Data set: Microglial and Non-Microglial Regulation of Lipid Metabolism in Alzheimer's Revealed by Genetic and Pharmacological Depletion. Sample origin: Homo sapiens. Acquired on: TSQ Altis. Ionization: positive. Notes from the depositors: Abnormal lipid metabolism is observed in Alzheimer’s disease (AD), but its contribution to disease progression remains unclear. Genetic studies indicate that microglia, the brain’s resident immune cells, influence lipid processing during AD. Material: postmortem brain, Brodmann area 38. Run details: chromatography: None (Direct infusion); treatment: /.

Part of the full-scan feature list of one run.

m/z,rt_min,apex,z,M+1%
232.1,0.47,5.4e5,-,-
417.4,0.47,4.2e5,-,-
530.2,0.47,3.5e5,-,-
481.3,0.47,3.3e5,-,-
492.3,0.47,2.5e5,-,-
493.3,0.47,1.8e5,-,-
409.8,0.47,8.0e4,-,-
528.7,0.47,6.5e4,-,-
275.1,0.48,1.4e6,-,-
332.2,0.48,1.2e6,-,-
311.1,0.48,7.8e5,1,22
458.2,0.48,6.2e5,-,-
221.0,0.48,4.6e5,-,-
449.2,0.48,3.7e5,1,22
402.4,0.48,3.5e5,-,-
555.0,0.48,3.2e5,-,-
409.3,0.48,3.2e5,-,-
535.3,0.48,3.2e5,-,-
254.0,0.48,3.1e5,-,-
555.6,0.48,2.4e5,1,55
410.2,0.48,2.2e5,-,-
200.2,0.48,2.1e5,-,-
597.8,0.48,1.9e5,-,-
412.1,0.48,1.8e5,-,-
486.3,0.48,1.6e5,-,-
289.1,0.49,2.0e6,1,10
269.0,0.49,1.3e6,-,-
219.1,0.49,8.8e5,-,-
234.0,0.49,7.6e5,-,-
304.3,0.49,7.0e5,-,-
220.1,0.49,6.1e5,-,-
434.3,0.49,5.8e5,-,-
544.4,0.49,4.9e5,-,-
545.3,0.49,4.8e5,-,-
532.2,0.49,4.5e5,-,-
373.1,0.49,4.5e5,-,-
552.3,0.49,4.3e5,-,-
433.2,0.49,3.7e5,-,-
400.2,0.49,3.5e5,-,-
514.3,0.49,3.1e5,-,-
266.1,0.49,2.9e5,-,-
494.4,0.49,2.7e5,1,50
570.7,0.49,1.8e5,-,-
379.2,0.51,1.6e6,1,24
339.2,0.51,1.0e6,-,-
382.2,0.51,6.7e5,-,-
551.3,0.51,6.3e5,-,-
498.2,0.51,5.4e5,-,-
231.0,0.51,4.4e5,-,-
435.2,0.51,3.3e5,1,24
585.4,0.51,3.3e5,-,-
569.3,0.51,3.1e5,-,-
586.3,0.51,3.1e5,-,-
499.2,0.51,3.0e5,1,34
411.2,0.51,2.7e5,-,-
497.4,0.51,2.6e5,-,-
315.1,0.51,2.6e5,-,-
314.2,0.51,2.1e5,-,-
568.7,0.51,1.7e5,-,-
490.3,0.51,1.7e5,-,-
456.2,0.51,1.7e5,-,-
491.2,0.51,1.2e5,-,-
480.5,0.51,1.0e5,-,-
581.4,0.52,1.5e6,1,31
441.2,0.52,9.2e5,1,11
265.1,0.52,9.1e5,-,-
303.0,0.52,7.5e5,-,-
385.2,0.52,7.1e5,-,-
580.4,0.52,6.8e5,-,-
509.3,0.52,6.1e5,-,-
595.5,0.52,5.6e5,-,-
302.2,0.52,5.5e5,-,-
405.1,0.52,4.2e5,-,-
507.2,0.52,4.2e5,-,-
472.2,0.52,2.8e5,-,-
453.2,0.52,2.7e5,-,-
317.0,0.52,2.6e5,-,-
346.2,0.52,2.4e5,-,-
395.1,0.52,2.1e5,-,-
316.2,0.52,2.0e5,-,-
511.3,0.52,1.3e5,-,-
364.1,0.52,1.3e5,-,-
486.5,0.52,8.2e4,-,-
321.1,0.53,1.5e6,-,-
277.1,0.53,1.3e6,-,-
309.2,0.53,1.2e6,1,16
536.3,0.53,8.5e5,1,41
235.1,0.53,8.3e5,1,19
355.1,0.53,6.9e5,1,3
488.2,0.53,5.4e5,1,18
560.3,0.53,5.1e5,-,-
576.4,0.53,5.0e5,-,-
359.1,0.53,4.9e5,-,-
294.1,0.53,3.6e5,-,-
384.2,0.53,3.4e5,-,-
354.2,0.53,3.4e5,-,-
589.2,0.53,3.4e5,-,-
487.4,0.53,2.4e5,-,-
588.4,0.53,2.4e5,-,-
449.4,0.53,2.3e5,-,-
